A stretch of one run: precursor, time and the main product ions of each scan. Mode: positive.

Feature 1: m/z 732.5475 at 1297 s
| m/z | rel. int. |
|---|---|
| 117.0868 | 9 |
| 291.2250 | 13 |
| 331.1685 | 2 |
| 349.2567 | 13 |
| 350.2559 | 6 |
| 385.2375 | 2 |
| 399.3264 | 4 |
| 407.2922 | 12 |
| 421.3073 | 21 |
| 422.2930 | 3 |
| 424.2208 | 2 |
| 425.3122 | 4 |
| 454.2842 | 2 |
| 465.3344 | 5 |
| 471.0745 | 2 |
| 523.4063 | 4 |
| 524.3607 | 2 |
| 530.2859 | 3 |
| 530.4921 | 2 |
| 541.4003 | 4 |
| 599.4214 | 3 |
| 696.3432 | 3 |
| 715.5192 | 37 |
| 716.2946 | 3 |
| 716.5365 | 14 |
| 717.5223 | 4 |
| 730.5601 | 4 |
| 732.5484 | 100 |

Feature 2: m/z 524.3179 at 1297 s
| m/z | rel. int. |
|---|---|
| 103.0538 | 9 |
| 120.0786 | 91 |
| 121.0819 | 9 |
| 261.1519 | 8 |
| 267.1490 | 14 |
| 268.1527 | 3 |
| 295.1436 | 56 |
| 296.1424 | 11 |
| 315.2103 | 13 |
| 316.1955 | 3 |
| 349.1910 | 10 |
| 360.2254 | 100 |
| 361.2298 | 26 |
| 362.2418 | 5 |
| 363.2037 | 7 |
| 366.2319 | 4 |
| 394.2124 | 56 |
| 395.2188 | 11 |
| 396.2303 | 4 |
| 408.2309 | 50 |
| 409.2309 | 13 |
| 410.2165 | 4 |
| 428.3142 | 3 |
| 462.2709 | 8 |
| 479.2972 | 58 |
| 480.3091 | 13 |
| 507.2958 | 31 |
| 508.3005 | 13 |

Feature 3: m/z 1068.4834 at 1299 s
| m/z | rel. int. |
|---|---|
| 155.0702 | 19 |
| 296.2929 | 7 |
| 327.1435 | 7 |
| 346.1624 | 8 |
| 372.1444 | 6 |
| 398.3335 | 7 |
| 453.1715 | 5 |
| 460.1912 | 6 |
| 501.2148 | 7 |
| 517.2254 | 19 |
| 527.2436 | 7 |
| 529.2922 | 17 |
| 539.2125 | 19 |
| 545.2365 | 10 |
| 557.2056 | 8 |
| 563.2697 | 7 |
| 590.2781 | 7 |
| 597.3538 | 5 |
| 603.2769 | 8 |
| 617.3252 | 6 |
| 623.3071 | 6 |
| 625.2573 | 9 |
| 711.3003 | 13 |
| 729.2808 | 5 |
| 757.3346 | 6 |
| 933.3307 | 6 |
| 965.3768 | 6 |
| 1068.4923 | 100 |

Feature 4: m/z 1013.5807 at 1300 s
| m/z | rel. int. |
|---|---|
| 120.0757 | 4 |
| 267.1395 | 7 |
| 268.1572 | 3 |
| 295.1473 | 15 |
| 296.1505 | 3 |
| 315.2033 | 2 |
| 360.2296 | 9 |
| 394.2153 | 4 |
| 408.2531 | 4 |
| 409.2200 | 4 |
| 479.2945 | 10 |
| 480.3066 | 3 |
| 493.2886 | 2 |
| 507.2936 | 100 |
| 508.3028 | 42 |
| 509.3024 | 17 |
| 510.2898 | 2 |
| 529.2715 | 6 |
| 573.2347 | 2 |

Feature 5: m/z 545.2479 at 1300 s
| m/z | rel. int. |
|---|---|
| 84.9452 | 29 |
| 102.0426 | 26 |
| 107.0708 | 26 |
| 109.0959 | 27 |
| 120.0437 | 34 |
| 267.0736 | 41 |
| 278.1968 | 37 |
| 285.2395 | 63 |
| 316.1859 | 100 |
| 323.2428 | 33 |
| 354.2723 | 59 |
| 373.1568 | 26 |
| 376.2060 | 46 |
| 389.2419 | 34 |
| 390.2722 | 29 |
| 393.2249 | 35 |
| 408.1942 | 31 |
| 410.2132 | 25 |
| 411.2470 | 40 |
| 419.2694 | 32 |
| 430.2190 | 36 |
| 447.2135 | 39 |
| 459.2274 | 25 |
| 493.3463 | 39 |
| 503.3102 | 32 |
| 508.3184 | 25 |
| 531.3248 | 50 |
| 543.3125 | 59 |

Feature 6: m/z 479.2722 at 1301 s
| m/z | rel. int. |
|---|---|
| 96.0815 | 7 |
| 114.1241 | 8 |
| 134.0518 | 7 |
| 143.0772 | 7 |
| 185.8060 | 8 |
| 195.0014 | 8 |
| 266.0823 | 7 |
| 273.1240 | 15 |
| 279.1670 | 7 |
| 285.2412 | 63 |
| 286.2466 | 16 |
| 287.9961 | 7 |
| 291.2290 | 11 |
| 295.1702 | 8 |
| 321.2040 | 9 |
| 341.2631 | 100 |
| 356.3016 | 13 |
| 377.1942 | 7 |
| 393.1936 | 9 |
| 445.2424 | 7 |
| 451.1248 | 8 |
| 453.1433 | 10 |
| 460.2530 | 19 |
| 461.0690 | 8 |
| 461.2676 | 10 |
| 462.2951 | 10 |
| 463.1581 | 13 |
| 463.2695 | 11 |

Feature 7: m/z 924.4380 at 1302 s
| m/z | rel. int. |
|---|---|
| 301.0836 | 17 |
| 327.1751 | 24 |
| 363.1711 | 26 |
| 381.1236 | 15 |
| 397.3280 | 14 |
| 409.2107 | 14 |
| 421.3124 | 100 |
| 422.2056 | 18 |
| 422.3253 | 26 |
| 451.3220 | 14 |
| 452.2077 | 25 |
| 460.2296 | 21 |
| 461.2018 | 15 |
| 467.2738 | 21 |
| 481.2263 | 26 |
| 510.3148 | 15 |
| 523.1955 | 17 |
| 529.2935 | 15 |
| 531.2541 | 16 |
| 550.2551 | 16 |
| 574.1626 | 14 |
| 596.3160 | 14 |
| 603.2353 | 16 |
| 621.2206 | 15 |
| 653.3513 | 17 |
| 661.2406 | 19 |
| 673.4644 | 14 |
| 909.4371 | 15 |

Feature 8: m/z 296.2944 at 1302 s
| m/z | rel. int. |
|---|---|
| 91.0491 | 27 |
| 92.0503 | 20 |
| 95.0778 | 81 |
| 97.1064 | 17 |
| 105.0614 | 34 |
| 107.0532 | 28 |
| 109.1014 | 20 |
| 115.1003 | 8 |
| 119.0813 | 11 |
| 121.0969 | 41 |
| 135.1204 | 22 |
| 199.9013 | 13 |
| 249.2073 | 17 |
| 250.1969 | 25 |
| 253.0901 | 11 |
| 261.2173 | 44 |
| 263.1980 | 100 |
| 275.7341 | 9 |
| 277.2183 | 32 |
| 278.2463 | 37 |
| 278.7329 | 6 |
| 279.1582 | 19 |
| 280.2267 | 33 |
| 280.9014 | 7 |
| 281.0255 | 10 |
| 281.2144 | 19 |
| 282.0117 | 7 |
| 294.1895 | 22 |

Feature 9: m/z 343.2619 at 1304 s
| m/z | rel. int. |
|---|---|
| 93.0673 | 4 |
| 95.0790 | 19 |
| 97.0018 | 5 |
| 99.0218 | 4 |
| 106.0755 | 4 |
| 107.0698 | 17 |
| 116.0664 | 5 |
| 137.1279 | 4 |
| 228.1711 | 3 |
| 271.2386 | 4 |
| 283.1978 | 100 |
| 284.2099 | 25 |
| 284.3563 | 4 |
| 285.2294 | 4 |
| 286.2300 | 3 |
| 287.1066 | 3 |
| 287.2315 | 4 |
| 296.0760 | 3 |
| 296.2932 | 5 |
| 297.2941 | 4 |
| 298.1685 | 4 |
| 299.2480 | 4 |
| 315.1570 | 4 |
| 324.2947 | 4 |
| 325.1733 | 4 |
| 326.2766 | 8 |
| 327.0892 | 6 |
| 341.2534 | 4 |

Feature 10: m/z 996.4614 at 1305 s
| m/z | rel. int. |
|---|---|
| 155.0722 | 19 |
| 327.1379 | 5 |
| 345.1532 | 13 |
| 359.1705 | 7 |
| 367.1384 | 5 |
| 381.1506 | 6 |
| 431.1880 | 13 |
| 445.2038 | 7 |
| 463.2176 | 6 |
| 467.1989 | 4 |
| 471.1775 | 5 |
| 517.2273 | 9 |
| 531.2534 | 6 |
| 532.2486 | 4 |
| 535.2388 | 4 |
| 549.2549 | 6 |
| 553.2142 | 6 |
| 603.2671 | 9 |
| 617.2807 | 6 |
| 618.2822 | 5 |
| 635.2900 | 4 |
| 639.2543 | 5 |
| 689.2997 | 4 |
| 893.4012 | 6 |
| 894.4138 | 4 |
| 979.4302 | 9 |
| 980.4293 | 8 |
| 996.4674 | 100 |

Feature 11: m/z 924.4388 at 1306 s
| m/z | rel. int. |
|---|---|
| 281.1955 | 48 |
| 295.1096 | 97 |
| 299.1052 | 52 |
| 307.1522 | 45 |
| 342.1642 | 86 |
| 359.1548 | 47 |
| 374.1604 | 56 |
| 379.2099 | 44 |
| 381.1349 | 56 |
| 387.2710 | 83 |
| 394.2290 | 71 |
| 421.2872 | 52 |
| 427.1145 | 55 |
| 432.2402 | 52 |
| 446.1980 | 48 |
| 453.2262 | 53 |
| 458.1634 | 70 |
| 467.1825 | 51 |
| 480.3174 | 45 |
| 481.2115 | 73 |
| 514.2104 | 44 |
| 547.2172 | 45 |
| 551.2504 | 44 |
| 586.2548 | 48 |
| 596.0950 | 66 |
| 719.3320 | 53 |
| 908.4197 | 70 |
| 909.4558 | 100 |

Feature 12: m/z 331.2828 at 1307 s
| m/z | rel. int. |
|---|---|
| 92.0424 | 11 |
| 95.0077 | 12 |
| 95.0849 | 34 |
| 98.0918 | 12 |
| 105.0213 | 10 |
| 109.0972 | 32 |
| 111.1072 | 10 |
| 120.0947 | 10 |
| 132.0728 | 11 |
| 146.0847 | 10 |
| 184.0974 | 8 |
| 258.2695 | 10 |
| 261.2705 | 9 |
| 262.2247 | 13 |
| 271.2283 | 10 |
| 273.2325 | 8 |
| 278.2487 | 8 |
| 279.2464 | 16 |
| 284.1504 | 8 |
| 286.2122 | 8 |
| 287.1877 | 14 |
| 288.0907 | 9 |
| 298.2279 | 9 |
| 313.2607 | 100 |
| 314.2846 | 31 |
| 315.0782 | 13 |
| 328.3120 | 11 |
| 329.2180 | 19 |

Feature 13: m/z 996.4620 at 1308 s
| m/z | rel. int. |
|---|---|
| 155.0721 | 13 |
| 327.1435 | 4 |
| 341.1559 | 4 |
| 345.1554 | 13 |
| 359.1656 | 3 |
| 367.1348 | 3 |
| 427.1883 | 3 |
| 431.1940 | 9 |
| 445.2065 | 7 |
| 449.2070 | 3 |
| 517.2266 | 7 |
| 518.2304 | 4 |
| 531.2404 | 10 |
| 532.2477 | 4 |
| 535.2382 | 4 |
| 549.2538 | 5 |
| 603.2638 | 6 |
| 617.2825 | 8 |
| 618.2816 | 4 |
| 703.3147 | 6 |
| 704.3145 | 4 |
| 789.3533 | 4 |
| 875.3994 | 3 |
| 893.4020 | 5 |
| 894.3970 | 5 |
| 979.4357 | 7 |
| 980.4312 | 8 |
| 996.4651 | 100 |

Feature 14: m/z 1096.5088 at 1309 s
| m/z | rel. int. |
|---|---|
| 155.0704 | 6 |
| 156.0698 | 1 |
| 303.0840 | 1 |
| 321.0932 | 1 |
| 327.1404 | 2 |
| 345.1513 | 2 |
| 389.1187 | 3 |
| 390.1138 | 1 |
| 407.1320 | 3 |
| 431.1960 | 1 |
| 453.1901 | 1 |
| 475.1548 | 4 |
| 476.1626 | 1 |
| 493.1617 | 3 |
| 517.2172 | 1 |
| 539.2095 | 1 |
| 561.1946 | 3 |
| 562.1851 | 1 |
| 579.1978 | 2 |
| 647.2275 | 2 |
| 648.2095 | 1 |
| 665.2283 | 1 |
| 666.2474 | 1 |
| 733.2531 | 1 |
| 819.3256 | 1 |
| 1093.4111 | 1 |
| 1094.4086 | 1 |
| 1096.5175 | 100 |

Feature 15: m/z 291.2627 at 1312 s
| m/z | rel. int. |
|---|---|
| 87.0314 | 23 |
| 91.0491 | 5 |
| 93.9688 | 5 |
| 95.0478 | 24 |
| 105.0788 | 29 |
| 115.0463 | 13 |
| 141.0653 | 19 |
| 170.0554 | 13 |
| 216.1503 | 15 |
| 262.0752 | 16 |
| 264.2188 | 15 |
| 270.9866 | 9 |
| 271.2132 | 18 |
| 273.1359 | 21 |
| 275.2022 | 9 |
| 276.0831 | 19 |
| 276.2887 | 8 |
| 277.2068 | 17 |
| 287.9819 | 5 |
| 288.7931 | 8 |
| 288.8745 | 7 |
| 289.2307 | 100 |

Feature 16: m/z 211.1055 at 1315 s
| m/z | rel. int. |
|---|---|
| 87.0106 | 23 |
| 91.0559 | 16 |
| 92.0442 | 11 |
| 95.0827 | 12 |
| 96.0366 | 18 |
| 96.0864 | 14 |
| 97.0418 | 12 |
| 98.0499 | 24 |
| 103.0617 | 10 |
| 105.0513 | 17 |
| 113.0463 | 12 |
| 114.0962 | 4 |
| 115.0470 | 100 |
| 115.9577 | 5 |
| 116.0571 | 15 |
| 119.0882 | 23 |
| 123.1022 | 6 |
| 132.0553 | 9 |
| 137.9856 | 3 |
| 138.9807 | 6 |
| 139.0499 | 12 |
| 140.0379 | 11 |
| 153.9776 | 17 |
| 155.1291 | 3 |
| 155.9120 | 3 |

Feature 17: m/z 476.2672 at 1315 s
| m/z | rel. int. |
|---|---|
| 289.2222 | 11 |
| 303.1165 | 8 |
| 309.1511 | 7 |
| 310.1794 | 7 |
| 312.1521 | 7 |
| 326.1954 | 8 |
| 340.1777 | 14 |
| 361.2192 | 10 |
| 371.2060 | 8 |
| 395.2921 | 10 |
| 413.3135 | 8 |
| 415.2140 | 12 |
| 416.2144 | 10 |
| 422.3098 | 8 |
| 423.2711 | 8 |
| 433.2338 | 100 |
| 437.1310 | 8 |
| 437.3149 | 8 |
| 440.3318 | 7 |
| 441.2149 | 10 |
| 441.3129 | 14 |
| 443.2876 | 7 |
| 456.3617 | 8 |
| 459.3208 | 7 |
| 461.3303 | 8 |
| 473.9671 | 10 |
| 474.1439 | 10 |
| 474.3400 | 11 |

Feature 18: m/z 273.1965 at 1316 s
| m/z | rel. int. |
|---|---|
| 91.0488 | 3 |
| 92.0383 | 1 |
| 93.9527 | 1 |
| 99.0758 | 1 |
| 104.0642 | 1 |
| 105.0290 | 1 |
| 113.0856 | 1 |
| 115.0522 | 1 |
| 117.0524 | 1 |
| 119.0270 | 2 |
| 120.0414 | 6 |
| 140.0459 | 4 |
| 155.1198 | 1 |
| 160.0687 | 1 |
| 161.0600 | 1 |
| 167.0680 | 1 |
| 171.0744 | 1 |
| 173.0987 | 1 |
| 255.0734 | 1 |
| 257.1402 | 1 |
| 262.2610 | 1 |
| 264.7540 | 1 |
| 271.1178 | 1 |
| 273.1960 | 100 |

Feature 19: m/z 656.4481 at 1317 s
| m/z | rel. int. |
|---|---|
| 285.2368 | 33 |
| 296.7141 | 42 |
| 313.1425 | 29 |
| 313.2769 | 100 |
| 317.2500 | 48 |
| 344.2686 | 35 |
| 370.2428 | 37 |
| 371.2383 | 50 |
| 372.1539 | 34 |
| 397.2966 | 56 |
| 415.2410 | 35 |
| 419.9675 | 49 |
| 432.2798 | 33 |
| 441.2961 | 40 |
| 476.3654 | 31 |
| 486.2126 | 35 |
| 520.3275 | 51 |
| 521.3491 | 43 |
| 547.3359 | 78 |
| 591.3264 | 30 |
| 592.3609 | 36 |
| 615.2634 | 39 |
| 635.4038 | 40 |
| 637.3241 | 36 |
| 639.2646 | 37 |
| 653.3913 | 38 |
| 654.4103 | 54 |
| 654.5226 | 46 |

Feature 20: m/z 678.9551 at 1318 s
| m/z | rel. int. |
|---|---|
| 105.0656 | 28 |
| 113.0608 | 24 |
| 133.0859 | 27 |
| 277.0875 | 21 |
| 278.1101 | 20 |
| 286.1272 | 22 |
| 292.1288 | 25 |
| 300.2553 | 22 |
| 309.2045 | 39 |
| 313.1964 | 21 |
| 327.1987 | 23 |
| 339.2300 | 24 |
| 372.2564 | 29 |
| 459.2684 | 27 |
| 476.2827 | 46 |
| 477.2945 | 25 |
| 520.3394 | 27 |
| 548.3392 | 19 |
| 591.3494 | 22 |
| 608.3755 | 44 |
| 635.4081 | 20 |
| 643.4078 | 19 |
| 652.4462 | 21 |
| 660.3787 | 26 |
| 662.4055 | 33 |
| 663.4038 | 21 |
| 676.4656 | 32 |
| 677.3587 | 100 |

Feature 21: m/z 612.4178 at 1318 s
| m/z | rel. int. |
|---|---|
| 105.0613 | 100 |
| 113.0777 | 53 |
| 121.0892 | 56 |
| 133.0820 | 82 |
| 273.1747 | 71 |
| 277.2274 | 57 |
| 285.2219 | 88 |
| 289.2211 | 53 |
| 299.1018 | 73 |
| 313.2660 | 93 |
| 315.1896 | 78 |
| 329.1605 | 99 |
| 349.2648 | 55 |
| 359.2454 | 74 |
| 397.2256 | 88 |
| 424.2763 | 58 |
| 425.2347 | 64 |
| 430.3484 | 76 |
| 459.2814 | 90 |
| 460.2630 | 59 |
| 466.2710 | 70 |
| 531.1062 | 56 |
| 547.3239 | 61 |
| 564.3594 | 93 |
| 578.4143 | 74 |
| 595.3109 | 80 |
| 610.2759 | 74 |
| 610.4609 | 56 |

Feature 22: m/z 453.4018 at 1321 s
| m/z | rel. int. |
|---|---|
| 98.0500 | 3 |
| 105.0686 | 3 |
| 109.1101 | 3 |
| 119.0878 | 3 |
| 255.2202 | 3 |
| 279.2235 | 3 |
| 305.2411 | 3 |
| 313.2724 | 24 |
| 314.2769 | 4 |
| 314.3434 | 3 |
| 315.2045 | 4 |
| 316.2209 | 4 |
| 317.2232 | 3 |
| 320.1035 | 4 |
| 331.1888 | 6 |
| 332.0551 | 3 |
| 373.2311 | 4 |
| 377.2421 | 3 |
| 383.3161 | 8 |
| 389.1635 | 3 |
| 397.2418 | 4 |
| 401.3313 | 3 |
| 419.2926 | 6 |
| 435.2421 | 4 |
| 437.2756 | 5 |
| 439.2641 | 3 |
| 451.2625 | 8 |
| 453.3974 | 100 |

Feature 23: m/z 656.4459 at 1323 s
| m/z | rel. int. |
|---|---|
| 133.0861 | 18 |
| 265.1596 | 25 |
| 275.1993 | 18 |
| 283.1654 | 22 |
| 309.1953 | 20 |
| 313.2774 | 100 |
| 314.2700 | 33 |
| 317.2545 | 17 |
| 326.2827 | 19 |
| 327.2485 | 26 |
| 331.2791 | 68 |
| 337.1935 | 20 |
| 353.2055 | 40 |
| 371.2336 | 24 |
| 372.2016 | 20 |
| 388.2587 | 18 |
| 415.2594 | 25 |
| 432.2762 | 34 |
| 459.3110 | 25 |
| 503.3076 | 30 |
| 520.3188 | 38 |
| 547.3388 | 19 |
| 564.3846 | 32 |
| 591.3547 | 26 |
| 608.3768 | 48 |
| 635.4184 | 17 |
| 637.4004 | 19 |
| 654.3584 | 29 |

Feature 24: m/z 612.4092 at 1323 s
| m/z | rel. int. |
|---|---|
| 107.0811 | 32 |
| 301.1472 | 30 |
| 307.1817 | 45 |
| 315.1348 | 30 |
| 315.2042 | 41 |
| 319.2103 | 36 |
| 327.2196 | 63 |
| 337.1861 | 41 |
| 339.2930 | 66 |
| 343.1176 | 32 |
| 344.2302 | 39 |
| 354.2271 | 37 |
| 388.2436 | 43 |
| 397.2403 | 40 |
| 415.2538 | 100 |
| 425.2627 | 29 |
| 432.2845 | 46 |
| 459.2882 | 53 |
| 476.2812 | 39 |
| 477.2896 | 35 |
| 503.3041 | 67 |
| 520.3253 | 64 |
| 547.3413 | 31 |
| 564.3516 | 31 |
| 575.5023 | 29 |
| 608.3839 | 65 |
| 609.4532 | 31 |
| 610.3442 | 42 |

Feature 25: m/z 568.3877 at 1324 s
| m/z | rel. int. |
|---|---|
| 105.0537 | 41 |
| 133.0836 | 44 |
| 174.1043 | 35 |
| 273.2165 | 59 |
| 290.2031 | 53 |
| 299.3048 | 47 |
| 303.0755 | 39 |
| 311.2537 | 43 |
| 313.2738 | 45 |
| 327.1939 | 89 |
| 331.0280 | 34 |
| 339.2110 | 43 |
| 341.1811 | 46 |
| 344.2233 | 80 |
| 371.2256 | 100 |
| 397.4647 | 38 |
| 409.2257 | 43 |
| 411.2090 | 61 |
| 458.2385 | 35 |
| 476.3035 | 64 |
| 503.2857 | 54 |
| 547.3276 | 34 |
| 549.2888 | 49 |
| 550.3794 | 48 |
| 551.2936 | 40 |
| 552.3920 | 56 |
| 564.4081 | 36 |
| 566.4268 | 90 |

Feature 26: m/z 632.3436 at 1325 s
| m/z | rel. int. |
|---|---|
| 105.0724 | 4 |
| 133.0817 | 6 |
| 250.1270 | 8 |
| 265.1689 | 4 |
| 268.1398 | 9 |
| 273.2241 | 3 |
| 285.2270 | 5 |
| 309.1870 | 4 |
| 319.2355 | 4 |
| 327.2282 | 3 |
| 330.0966 | 7 |
| 333.2449 | 3 |
| 344.2171 | 3 |
| 348.1124 | 4 |
| 371.2263 | 4 |
| 415.2405 | 8 |
| 416.2594 | 4 |
| 459.2781 | 4 |
| 476.3014 | 3 |
| 497.3035 | 3 |
| 503.3046 | 7 |
| 520.3243 | 5 |
| 547.3328 | 7 |
| 564.3690 | 4 |
| 591.3676 | 5 |
| 608.3630 | 6 |
| 630.3212 | 5 |
| 632.3466 | 100 |

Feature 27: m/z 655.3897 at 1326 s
| m/z | rel. int. |
|---|---|
| 95.0768 | 6 |
| 97.0233 | 5 |
| 105.0655 | 5 |
| 309.1906 | 9 |
| 313.1096 | 4 |
| 313.2744 | 100 |
| 314.0916 | 5 |
| 314.2801 | 21 |
| 315.2885 | 7 |
| 327.2045 | 5 |
| 328.2185 | 4 |
| 331.2832 | 96 |
| 332.2810 | 29 |
| 333.2865 | 7 |
| 370.3468 | 7 |
| 371.2211 | 10 |
| 399.2162 | 6 |
| 404.2790 | 6 |
| 441.3155 | 6 |
| 472.3613 | 9 |
| 473.4091 | 5 |
| 491.3812 | 5 |
| 503.3176 | 7 |
| 547.3260 | 5 |
| 617.3639 | 6 |
| 638.2826 | 7 |
| 652.4641 | 5 |
| 653.3634 | 8 |

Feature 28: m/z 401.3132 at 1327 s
| m/z | rel. int. |
|---|---|
| 91.0466 | 23 |
| 105.0677 | 57 |
| 107.0831 | 29 |
| 117.0586 | 20 |
| 121.0636 | 18 |
| 133.1004 | 22 |
| 257.1771 | 20 |
| 274.1961 | 18 |
| 275.1989 | 30 |
| 283.2676 | 15 |
| 287.2157 | 18 |
| 289.2218 | 26 |
| 293.2304 | 15 |
| 296.2965 | 31 |
| 318.2500 | 16 |
| 326.2130 | 16 |
| 342.2096 | 100 |
| 343.2047 | 31 |
| 349.2398 | 60 |
| 351.2464 | 33 |
| 366.2706 | 23 |
| 367.2625 | 93 |
| 368.2677 | 36 |
| 381.2494 | 18 |
| 382.3319 | 16 |
| 383.1502 | 18 |
| 384.2810 | 44 |
| 385.2772 | 33 |

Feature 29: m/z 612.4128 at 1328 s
| m/z | rel. int. |
|---|---|
| 133.0843 | 49 |
| 273.2141 | 34 |
| 283.1734 | 34 |
| 317.2306 | 30 |
| 321.1222 | 20 |
| 327.2022 | 36 |
| 339.2685 | 24 |
| 353.2236 | 32 |
| 356.1024 | 18 |
| 371.2243 | 100 |
| 374.7665 | 19 |
| 388.2490 | 60 |
| 397.2367 | 21 |
| 415.2458 | 52 |
| 432.2820 | 49 |
| 441.2767 | 22 |
| 459.2737 | 83 |
| 476.3189 | 39 |
| 503.3058 | 59 |
| 504.2951 | 37 |
| 520.3269 | 37 |
| 521.3268 | 29 |
| 547.3236 | 69 |
| 548.3247 | 25 |
| 564.3688 | 40 |
| 591.3653 | 56 |
| 608.3751 | 33 |
| 610.3928 | 40 |

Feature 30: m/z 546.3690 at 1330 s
| m/z | rel. int. |
|---|---|
| 256.1798 | 36 |
| 283.1786 | 36 |
| 283.2684 | 33 |
| 285.0854 | 34 |
| 289.2376 | 67 |
| 291.2138 | 48 |
| 292.0598 | 33 |
| 313.3425 | 34 |
| 317.2252 | 45 |
| 323.1711 | 42 |
| 327.2043 | 63 |
| 337.2747 | 32 |
| 344.2224 | 52 |
| 345.2434 | 29 |
| 347.2047 | 29 |
| 371.2272 | 53 |
| 404.2933 | 48 |
| 408.2164 | 31 |
| 415.2590 | 60 |
| 459.2741 | 42 |
| 465.2059 | 31 |
| 493.3261 | 30 |
| 503.3126 | 88 |
| 527.3846 | 57 |
| 529.3409 | 41 |
| 530.3309 | 37 |
| 532.3348 | 31 |
| 544.4324 | 100 |

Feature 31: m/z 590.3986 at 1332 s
| m/z | rel. int. |
|---|---|
| 265.1729 | 24 |
| 273.2335 | 27 |
| 283.1787 | 34 |
| 285.2379 | 18 |
| 289.2302 | 35 |
| 309.1927 | 43 |
| 310.2043 | 19 |
| 318.2542 | 24 |
| 327.2032 | 75 |
| 353.2155 | 24 |
| 354.1995 | 25 |
| 371.2224 | 83 |
| 372.2282 | 24 |
| 388.2666 | 27 |
| 397.2461 | 26 |
| 415.2488 | 100 |
| 416.2720 | 21 |
| 459.2760 | 78 |
| 460.2727 | 22 |
| 476.3062 | 34 |
| 503.3104 | 94 |
| 504.3100 | 28 |
| 520.3438 | 27 |
| 547.3289 | 62 |
| 555.3852 | 24 |
| 564.3504 | 43 |
| 575.2907 | 23 |
| 588.4023 | 22 |

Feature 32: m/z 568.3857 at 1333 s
| m/z | rel. int. |
|---|---|
| 119.0782 | 12 |
| 133.0827 | 10 |
| 265.1584 | 8 |
| 273.2113 | 10 |
| 283.1719 | 6 |
| 289.2421 | 10 |
| 290.2182 | 6 |
| 309.1815 | 11 |
| 317.2613 | 6 |
| 327.1945 | 16 |
| 335.2450 | 12 |
| 337.2460 | 7 |
| 353.2053 | 11 |
| 355.2598 | 100 |
| 356.2643 | 31 |
| 371.2329 | 23 |
| 373.2784 | 18 |
| 388.2642 | 13 |
| 397.2518 | 7 |
| 415.2498 | 31 |
| 436.2493 | 6 |
| 459.2871 | 19 |
| 503.2933 | 10 |
| 520.3282 | 6 |
| 547.3380 | 11 |
| 552.3945 | 7 |
| 566.2437 | 7 |
| 566.4297 | 12 |

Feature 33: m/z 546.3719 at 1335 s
| m/z | rel. int. |
|---|---|
| 87.0367 | 21 |
| 103.0442 | 27 |
| 105.0656 | 42 |
| 133.0823 | 41 |
| 265.1475 | 17 |
| 272.1677 | 26 |
| 273.2010 | 87 |
| 274.1875 | 27 |
| 283.1723 | 62 |
| 289.2342 | 50 |
| 305.1128 | 18 |
| 311.2155 | 18 |
| 327.1914 | 53 |
| 328.2033 | 21 |
| 371.2238 | 100 |
| 372.2486 | 34 |
| 381.2831 | 19 |
| 383.2058 | 19 |
| 401.2205 | 22 |
| 415.2491 | 80 |
| 428.9861 | 20 |
| 459.2751 | 78 |
| 503.3316 | 76 |
| 511.2493 | 18 |
| 513.3041 | 22 |
| 520.3354 | 23 |
| 527.3755 | 21 |
| 544.2753 | 26 |

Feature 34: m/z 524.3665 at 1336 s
| m/z | rel. int. |
|---|---|
| 95.0778 | 12 |
| 105.0754 | 31 |
| 133.0910 | 21 |
| 265.1564 | 16 |
| 273.2051 | 37 |
| 274.1946 | 14 |
| 280.1466 | 11 |
| 283.1907 | 35 |
| 289.2119 | 13 |
| 292.1609 | 12 |
| 300.1931 | 18 |
| 316.1043 | 13 |
| 327.2174 | 29 |
| 356.3096 | 12 |
| 363.2153 | 20 |
| 371.2568 | 16 |
| 382.1615 | 12 |
| 398.1902 | 14 |
| 415.2587 | 23 |
| 416.2361 | 18 |
| 434.2425 | 12 |
| 459.2745 | 16 |
| 473.2606 | 13 |
| 503.3268 | 11 |
| 505.3395 | 11 |
| 509.3209 | 20 |
| 522.3716 | 100 |
| 522.6035 | 15 |

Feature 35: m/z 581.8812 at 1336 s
| m/z | rel. int. |
|---|---|
| 257.0676 | 7 |
| 273.1938 | 100 |
| 274.1871 | 12 |
| 276.1528 | 7 |
| 284.1650 | 9 |
| 289.2133 | 10 |
| 290.2328 | 13 |
| 291.1923 | 9 |
| 293.1004 | 7 |
| 295.1780 | 15 |
| 307.1026 | 6 |
| 309.1945 | 11 |
| 313.2564 | 20 |
| 317.0926 | 6 |
| 328.3110 | 9 |
| 333.1675 | 12 |
| 353.2094 | 7 |
| 395.3140 | 7 |
| 411.2639 | 12 |
| 440.1927 | 9 |
| 459.3040 | 10 |
| 460.3309 | 9 |
| 549.1782 | 7 |
| 549.4972 | 7 |
| 565.1642 | 7 |
| 567.4108 | 10 |
| 579.3541 | 9 |
| 580.2970 | 9 |

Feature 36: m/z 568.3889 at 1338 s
| m/z | rel. int. |
|---|---|
| 119.0690 | 14 |
| 121.0604 | 15 |
| 133.0819 | 31 |
| 265.1619 | 22 |
| 273.2024 | 100 |
| 274.2083 | 14 |
| 283.1774 | 25 |
| 289.2480 | 14 |
| 309.1858 | 19 |
| 327.2092 | 44 |
| 344.2285 | 17 |
| 353.2135 | 36 |
| 355.2611 | 49 |
| 356.2784 | 13 |
| 371.2302 | 39 |
| 388.2468 | 16 |
| 397.2457 | 22 |
| 415.2583 | 70 |
| 416.2502 | 20 |
| 459.2753 | 60 |
| 460.2806 | 21 |
| 476.3027 | 19 |
| 503.3098 | 58 |
| 520.3290 | 21 |
| 547.3330 | 21 |
| 548.3502 | 15 |
| 564.3476 | 26 |
| 565.3524 | 12 |

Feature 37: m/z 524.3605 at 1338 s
| m/z | rel. int. |
|---|---|
| 107.0713 | 26 |
| 109.0669 | 18 |
| 119.0834 | 17 |
| 120.0472 | 22 |
| 133.0939 | 30 |
| 273.2018 | 100 |
| 274.2145 | 40 |
| 283.1722 | 48 |
| 289.2071 | 20 |
| 305.1672 | 31 |
| 327.2001 | 60 |
| 328.1925 | 18 |
| 349.1586 | 19 |
| 366.1007 | 24 |
| 371.2295 | 60 |
| 388.2312 | 18 |
| 415.2536 | 45 |
| 416.2442 | 25 |
| 452.7436 | 18 |
| 459.2897 | 57 |
| 473.2767 | 17 |
| 476.3204 | 29 |
| 487.2261 | 21 |
| 503.3117 | 24 |
| 504.3244 | 27 |
| 509.2463 | 20 |
| 521.3556 | 25 |
| 522.3920 | 64 |

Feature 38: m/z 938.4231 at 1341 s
| m/z | rel. int. |
|---|---|
| 257.1090 | 80 |
| 273.2050 | 87 |
| 274.2039 | 80 |
| 282.2752 | 76 |
| 302.1452 | 76 |
| 327.2617 | 81 |
| 342.1443 | 74 |
| 364.2160 | 81 |
| 367.1332 | 78 |
| 453.1891 | 80 |
| 463.2300 | 78 |
| 491.2148 | 67 |
| 509.4062 | 69 |
| 518.2583 | 70 |
| 534.2982 | 76 |
| 559.2596 | 78 |
| 625.2326 | 74 |
| 640.7953 | 76 |
| 645.3504 | 81 |
| 758.3256 | 70 |
| 768.4639 | 69 |
| 819.3600 | 67 |
| 832.4700 | 83 |
| 847.1575 | 76 |
| 904.9449 | 67 |
| 923.4787 | 100 |
| 924.4215 | 78 |
| 924.5889 | 70 |

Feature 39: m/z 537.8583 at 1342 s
| m/z | rel. int. |
|---|---|
| 103.0520 | 29 |
| 105.0686 | 31 |
| 107.0758 | 30 |
| 118.0808 | 26 |
| 273.1979 | 63 |
| 275.0171 | 22 |
| 280.2086 | 32 |
| 283.1659 | 51 |
| 287.2334 | 21 |
| 311.2117 | 26 |
| 327.2065 | 36 |
| 343.1855 | 21 |
| 347.2149 | 22 |
| 353.2086 | 20 |
| 361.2527 | 21 |
| 382.2127 | 26 |
| 401.1985 | 32 |
| 404.1462 | 23 |
| 406.1878 | 28 |
| 425.2969 | 19 |
| 460.2785 | 38 |
| 474.2426 | 23 |
| 499.3112 | 29 |
| 501.3143 | 21 |
| 502.3186 | 30 |
| 522.3174 | 21 |
| 535.3617 | 100 |
| 536.3379 | 38 |

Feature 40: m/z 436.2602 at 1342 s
| m/z | rel. int. |
|---|---|
| 91.0477 | 52 |
| 105.0586 | 49 |
| 107.0829 | 34 |
| 109.0964 | 54 |
| 117.0643 | 27 |
| 118.0223 | 24 |
| 120.0379 | 25 |
| 127.1104 | 100 |
| 141.1157 | 24 |
| 154.1954 | 23 |
| 259.1713 | 24 |
| 267.1821 | 23 |
| 273.2036 | 45 |
| 281.2081 | 29 |
| 306.2360 | 27 |
| 356.2862 | 36 |
| 357.3073 | 28 |
| 372.2328 | 28 |
| 377.2399 | 50 |
| 385.7165 | 24 |
| 391.3710 | 25 |
| 406.2298 | 25 |
| 416.3286 | 32 |
| 417.2859 | 45 |
| 420.0692 | 27 |
| 431.2475 | 24 |
| 432.1280 | 24 |
| 434.3105 | 62 |

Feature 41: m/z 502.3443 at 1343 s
| m/z | rel. int. |
|---|---|
| 103.0575 | 19 |
| 107.0774 | 14 |
| 147.0791 | 17 |
| 273.2259 | 26 |
| 275.0836 | 21 |
| 283.1740 | 46 |
| 284.1747 | 18 |
| 289.2185 | 36 |
| 303.1984 | 23 |
| 313.2392 | 100 |
| 314.2421 | 20 |
| 317.2205 | 21 |
| 319.2169 | 21 |
| 323.1879 | 15 |
| 327.1974 | 62 |
| 335.2586 | 26 |
| 361.2646 | 14 |
| 367.1592 | 21 |
| 371.2339 | 36 |
| 372.2286 | 24 |
| 387.1922 | 14 |
| 415.2597 | 19 |
| 451.2512 | 15 |
| 459.2824 | 31 |
| 468.3672 | 14 |
| 483.2672 | 13 |
| 500.3648 | 27 |
| 502.3371 | 15 |

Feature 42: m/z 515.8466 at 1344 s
| m/z | rel. int. |
|---|---|
| 104.1393 | 38 |
| 107.0797 | 47 |
| 109.0628 | 40 |
| 110.0713 | 39 |
| 132.0827 | 47 |
| 250.9140 | 38 |
| 274.2214 | 66 |
| 279.2151 | 44 |
| 293.1073 | 42 |
| 297.1775 | 53 |
| 303.2015 | 41 |
| 327.1921 | 55 |
| 329.1148 | 63 |
| 337.1855 | 44 |
| 356.2821 | 47 |
| 371.2166 | 94 |
| 372.2186 | 61 |
| 377.2422 | 52 |
| 381.2331 | 60 |
| 402.2593 | 41 |
| 455.2808 | 46 |
| 459.1068 | 38 |
| 459.2412 | 46 |
| 476.2420 | 54 |
| 478.2950 | 44 |
| 498.3593 | 48 |
| 499.3259 | 77 |
| 513.3395 | 100 |

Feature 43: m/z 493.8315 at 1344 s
| m/z | rel. int. |
|---|---|
| 91.0493 | 75 |
| 95.0782 | 43 |
| 98.9788 | 34 |
| 105.0276 | 35 |
| 105.0770 | 39 |
| 120.0450 | 36 |
| 131.0835 | 39 |
| 266.1230 | 35 |
| 268.0893 | 39 |
| 273.1537 | 70 |
| 287.1396 | 37 |
| 293.1502 | 42 |
| 313.1175 | 49 |
| 320.1626 | 39 |
| 325.2846 | 57 |
| 333.1595 | 43 |
| 334.0875 | 48 |
| 365.9910 | 34 |
| 373.2529 | 34 |
| 414.2968 | 100 |
| 448.1612 | 34 |
| 456.1945 | 35 |
| 456.3338 | 80 |
| 459.2417 | 38 |
| 474.2753 | 89 |
| 477.3120 | 98 |
| 491.2421 | 55 |
| 492.2815 | 59 |

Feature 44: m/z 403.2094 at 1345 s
| m/z | rel. int. |
|---|---|
| 91.0445 | 40 |
| 96.0377 | 38 |
| 99.0628 | 33 |
| 105.0638 | 60 |
| 121.0210 | 34 |
| 127.0711 | 31 |
| 159.1650 | 51 |
| 263.1378 | 36 |
| 269.0869 | 31 |
| 274.1684 | 33 |
| 278.1401 | 42 |
| 278.2404 | 31 |
| 283.2386 | 39 |
| 286.2219 | 31 |
| 289.2360 | 100 |
| 291.2262 | 34 |
| 311.3067 | 37 |
| 322.2927 | 31 |
| 323.0720 | 33 |
| 351.2883 | 51 |
| 356.2903 | 35 |
| 357.2570 | 43 |
| 359.2770 | 72 |
| 383.2631 | 33 |
| 386.2586 | 94 |
| 388.2318 | 35 |
| 399.0684 | 33 |
| 401.2892 | 47 |

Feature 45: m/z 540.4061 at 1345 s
| m/z | rel. int. |
|---|---|
| 105.0804 | 47 |
| 120.0392 | 67 |
| 133.0947 | 97 |
| 273.1923 | 81 |
| 287.1114 | 47 |
| 314.0816 | 63 |
| 315.0861 | 93 |
| 329.0825 | 51 |
| 349.0420 | 54 |
| 353.2910 | 50 |
| 372.1323 | 81 |
| 374.2383 | 47 |
| 388.2516 | 91 |
| 391.3257 | 47 |
| 403.1871 | 77 |
| 406.2871 | 81 |
| 417.1648 | 47 |
| 441.2692 | 73 |
| 445.2408 | 62 |
| 459.2779 | 50 |
| 485.2517 | 57 |
| 499.3467 | 65 |
| 522.3303 | 64 |
| 523.2418 | 65 |
| 523.3922 | 100 |
| 524.3964 | 91 |
| 537.4316 | 85 |
| 538.2991 | 99 |

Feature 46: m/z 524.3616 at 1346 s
| m/z | rel. int. |
|---|---|
| 89.0532 | 10 |
| 119.0813 | 14 |
| 133.0846 | 39 |
| 147.0792 | 26 |
| 273.2147 | 40 |
| 274.2350 | 11 |
| 283.1789 | 54 |
| 289.2542 | 11 |
| 300.2133 | 15 |
| 309.1978 | 10 |
| 317.2416 | 25 |
| 327.2022 | 100 |
| 328.1982 | 17 |
| 344.2272 | 18 |
| 353.2195 | 30 |
| 371.2294 | 71 |
| 372.2250 | 11 |
| 388.2489 | 15 |
| 397.2423 | 13 |
| 415.2516 | 53 |
| 430.2460 | 14 |
| 459.2804 | 63 |
| 460.3012 | 12 |
| 476.3114 | 20 |
| 503.3096 | 41 |
| 504.2889 | 17 |
| 517.2926 | 19 |
| 520.3316 | 17 |

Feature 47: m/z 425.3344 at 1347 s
| m/z | rel. int. |
|---|---|
| 94.0568 | 12 |
| 101.0474 | 7 |
| 112.0750 | 100 |
| 127.0630 | 9 |
| 235.2720 | 9 |
| 247.1313 | 7 |
| 269.2011 | 13 |
| 283.1571 | 7 |
| 285.2374 | 11 |
| 289.2283 | 55 |
| 300.2238 | 7 |
| 307.2774 | 7 |
| 322.3109 | 14 |
| 324.3195 | 7 |
| 329.2159 | 8 |
| 337.2260 | 9 |
| 350.1495 | 9 |
| 354.1218 | 7 |
| 366.3062 | 16 |
| 381.2348 | 7 |
| 383.3168 | 17 |
| 391.3042 | 8 |
| 395.1277 | 8 |
| 405.2000 | 9 |
| 407.3288 | 26 |
| 408.3022 | 13 |
| 411.3461 | 11 |
| 423.3214 | 16 |

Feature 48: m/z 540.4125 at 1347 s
| m/z | rel. int. |
|---|---|
| 117.0787 | 69 |
| 121.0655 | 47 |
| 125.0041 | 43 |
| 265.0928 | 58 |
| 267.0832 | 55 |
| 283.1798 | 77 |
| 286.2560 | 88 |
| 292.1504 | 47 |
| 297.2077 | 45 |
| 309.2155 | 56 |
| 332.2424 | 53 |
| 347.1471 | 46 |
| 371.2448 | 64 |
| 384.2360 | 42 |
| 405.1315 | 47 |
| 405.2897 | 81 |
| 406.3006 | 42 |
| 411.3889 | 65 |
| 424.2939 | 42 |
| 485.2604 | 42 |
| 498.2745 | 47 |
| 507.3215 | 54 |
| 522.3312 | 47 |
| 523.3796 | 100 |
| 524.3942 | 100 |
| 537.3538 | 42 |
| 538.2648 | 42 |
| 538.4454 | 90 |

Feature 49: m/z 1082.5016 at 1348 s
| m/z | rel. int. |
|---|---|
| 155.0738 | 9 |
| 327.1439 | 3 |
| 345.1510 | 6 |
| 346.1519 | 2 |
| 359.1688 | 2 |
| 367.1439 | 2 |
| 413.1831 | 3 |
| 431.1880 | 3 |
| 445.2088 | 3 |
| 453.1600 | 3 |
| 471.1779 | 2 |
| 517.2328 | 3 |
| 531.2460 | 2 |
| 539.2145 | 3 |
| 549.2482 | 3 |
| 553.2251 | 4 |
| 603.2681 | 5 |
| 617.2829 | 2 |
| 639.2585 | 3 |
| 689.3151 | 3 |
| 703.3262 | 2 |
| 725.3025 | 4 |
| 811.3404 | 2 |
| 897.3652 | 2 |
| 983.4038 | 2 |
| 1065.4696 | 5 |
| 1066.4714 | 3 |
| 1082.5042 | 100 |

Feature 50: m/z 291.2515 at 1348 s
| m/z | rel. int. |
|---|---|
| 91.0434 | 3 |
| 107.1119 | 5 |
| 109.0961 | 3 |
| 121.0329 | 4 |
| 177.1139 | 3 |
| 257.2137 | 4 |
| 259.0664 | 3 |
| 261.1282 | 2 |
| 271.1843 | 2 |
| 272.2162 | 3 |
| 273.1850 | 3 |
| 275.1998 | 3 |
| 288.9852 | 4 |
| 289.2252 | 100 |

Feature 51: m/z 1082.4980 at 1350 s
| m/z | rel. int. |
|---|---|
| 101.0567 | 2 |
| 155.0708 | 27 |
| 156.0744 | 2 |
| 169.0859 | 2 |
| 173.0859 | 1 |
| 327.1400 | 3 |
| 345.1526 | 5 |
| 359.1715 | 2 |
| 367.1317 | 1 |
| 431.1917 | 3 |
| 445.2027 | 2 |
| 453.1746 | 1 |
| 517.2268 | 2 |
| 531.2424 | 2 |
| 549.2498 | 2 |
| 553.2292 | 1 |
| 603.2613 | 4 |
| 617.2831 | 3 |
| 639.2624 | 2 |
| 689.2939 | 2 |
| 703.3104 | 2 |
| 721.3188 | 2 |
| 725.3025 | 2 |
| 789.3610 | 1 |
| 979.4324 | 1 |
| 1065.4679 | 5 |
| 1066.4862 | 3 |
| 1082.5013 | 100 |

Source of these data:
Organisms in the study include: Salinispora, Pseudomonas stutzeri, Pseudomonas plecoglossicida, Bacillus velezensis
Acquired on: micrOTOF-Q II
Preparation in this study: Cultivation in A1 liquid medium, ethyl acetate extraction, LC-MS on micrOTOF-Q II.
Sample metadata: medium: A1 liquid medium; material: culture extract; extract: ethyl acetate
Data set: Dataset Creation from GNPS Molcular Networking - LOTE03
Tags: Marine, Bacteria
Accession: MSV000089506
